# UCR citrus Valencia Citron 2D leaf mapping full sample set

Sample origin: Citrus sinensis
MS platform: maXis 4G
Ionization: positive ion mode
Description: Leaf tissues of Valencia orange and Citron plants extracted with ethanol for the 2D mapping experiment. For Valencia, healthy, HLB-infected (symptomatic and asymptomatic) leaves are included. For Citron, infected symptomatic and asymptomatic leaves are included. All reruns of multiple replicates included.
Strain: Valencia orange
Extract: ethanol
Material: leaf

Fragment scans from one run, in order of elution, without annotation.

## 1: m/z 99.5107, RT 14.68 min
74.935,3% 78.997,23% 79.901,2% 79.996,5% 88.002,100% 89.002,35% 90.944,3% 91.006,5% 91.963,4% 92.946,6% 96.007,7% 97.008,82% 98.005,57%

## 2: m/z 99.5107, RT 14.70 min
83.994,3% 87.003,47% 88.003,54% 89.000,15% 89.963,2% 90.948,2% 91.962,3% 96.008,30% 96.980,2% 97.008,100% 97.031,7% 98.005,14%

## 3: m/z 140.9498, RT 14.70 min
83.927,6% 90.944,7% 96.971,4% 98.974,24% 99.946,5% 107.948,4% 108.956,3% 109.956,5% 113.962,6% 114.958,5% 115.969,4% 116.984,6% 117.931,7% 117.955,4% 117.976,2% 118.963,3% 119.953,3% 124.045,3% 130.961,6% 132.991,3% 134.988,3% 140.949,100%

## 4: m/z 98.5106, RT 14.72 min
77.997,15% 78.998,3% 82.974,3% 82.996,4% 86.004,3% 87.003,100% 87.027,3% 88.003,23% 88.022,8% 90.948,7% 96.007,80% 97.007,23%

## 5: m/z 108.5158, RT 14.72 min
77.001,4% 77.997,14% 82.992,3% 85.010,4% 86.005,28% 87.003,100% 88.954,4% 93.957,3% 94.012,4% 96.007,45% 97.024,4% 97.950,4% 98.012,21% 99.945,8% 100.026,3%

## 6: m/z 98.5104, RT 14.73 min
74.936,5% 76.998,3% 77.996,8% 85.946,2% 86.004,9% 87.003,100% 88.001,10% 96.008,72% 97.006,14%

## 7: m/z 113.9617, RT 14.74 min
89.999,3% 90.946,52% 90.998,6% 91.998,3% 99.004,3% 100.005,4% 100.943,17% 101.003,6% 102.008,1% 102.952,1% 103.017,1% 106.953,1% 108.010,2% 108.955,6% 109.010,1% 109.958,1% 113.962,100%

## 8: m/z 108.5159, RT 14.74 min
77.998,12% 82.995,4% 86.005,9% 86.062,2% 87.002,100% 88.004,2% 88.022,2% 95.009,5% 95.976,2% 96.007,42% 97.950,4% 98.013,7% 99.948,7% 106.031,2%

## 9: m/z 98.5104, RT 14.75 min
77.998,14% 86.004,7% 87.003,100% 87.076,3% 88.005,11% 89.939,3% 90.948,7% 94.026,3% 96.008,61% 97.008,21%

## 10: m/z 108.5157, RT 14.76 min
77.998,20% 86.007,13% 86.973,3% 87.002,100% 88.005,4% 88.023,5% 90.902,2% 92.106,5% 96.008,25% 97.027,9% 98.016,4% 98.942,2% 99.948,6% 106.034,3%

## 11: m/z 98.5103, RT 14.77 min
77.998,6% 78.083,3% 78.997,3% 79.015,3% 82.029,3% 87.003,100% 87.113,2% 88.001,3% 89.961,2% 92.947,3% 96.007,69% 97.009,7%

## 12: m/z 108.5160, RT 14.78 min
76.999,4% 79.022,5% 86.006,21% 87.002,100% 90.946,11% 95.008,8% 96.008,55% 97.018,3% 97.027,4% 97.951,2% 98.017,5% 99.947,6% 100.947,3% 104.931,4% 105.013,3% 106.032,8%

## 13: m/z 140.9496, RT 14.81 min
83.929,10% 89.939,5% 90.944,4% 97.075,5% 98.974,23% 100.942,4% 108.956,5% 109.025,11% 112.952,4% 113.965,17% 114.981,6% 116.988,14% 118.939,6% 128.960,5% 131.953,8% 131.972,9% 132.947,8% 134.997,18% 136.949,11% 140.951,100%

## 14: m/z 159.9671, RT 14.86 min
89.959,7% 90.946,15% 101.960,8% 115.977,30% 118.941,18% 119.976,7% 128.926,8% 128.949,100% 129.957,8% 131.973,18% 132.946,7% 133.988,8% 135.943,43% 136.953,13% 138.955,6% 141.958,16% 145.936,7% 146.961,40% 147.967,6% 150.953,9% 153.954,26% 159.965,13%

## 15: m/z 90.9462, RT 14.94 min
77.997,18% 79.015,6% 82.996,11% 83.046,8% 84.013,9% 87.003,100% 88.003,26% 89.004,20% 90.946,26%

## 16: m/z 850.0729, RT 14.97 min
146.903,23% 155.978,27% 175.979,14% 213.916,25% 225.934,29% 236.955,35% 245.938,21% 309.970,17% 360.978,18% 403.947,19% 471.959,17% 543.945,23% 563.959,42% 670.663,19% 670.996,24% 675.975,26% 694.982,19% 740.136,24% 786.460,26% 793.022,33% 807.996,100% 850.065,45%

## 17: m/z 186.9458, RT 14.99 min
74.951,16% 89.937,20% 90.947,44% 100.941,26% 105.932,32% 113.959,16% 114.955,27% 116.937,17% 116.973,19% 118.941,100% 123.942,23% 128.941,36% 130.972,16% 132.960,21% 135.947,31% 136.952,33% 145.928,29% 150.963,15% 155.967,19% 159.968,24% 163.938,46% 181.949,33%

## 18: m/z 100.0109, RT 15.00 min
77.997,33% 87.003,100% 90.946,25% 93.003,7% 96.008,49% 96.939,5% 98.006,7%

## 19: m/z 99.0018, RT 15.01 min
77.998,32% 78.999,5% 86.005,9% 87.003,100% 88.002,6% 89.000,2% 89.941,3% 90.947,9% 95.010,8% 96.007,32% 97.008,7%
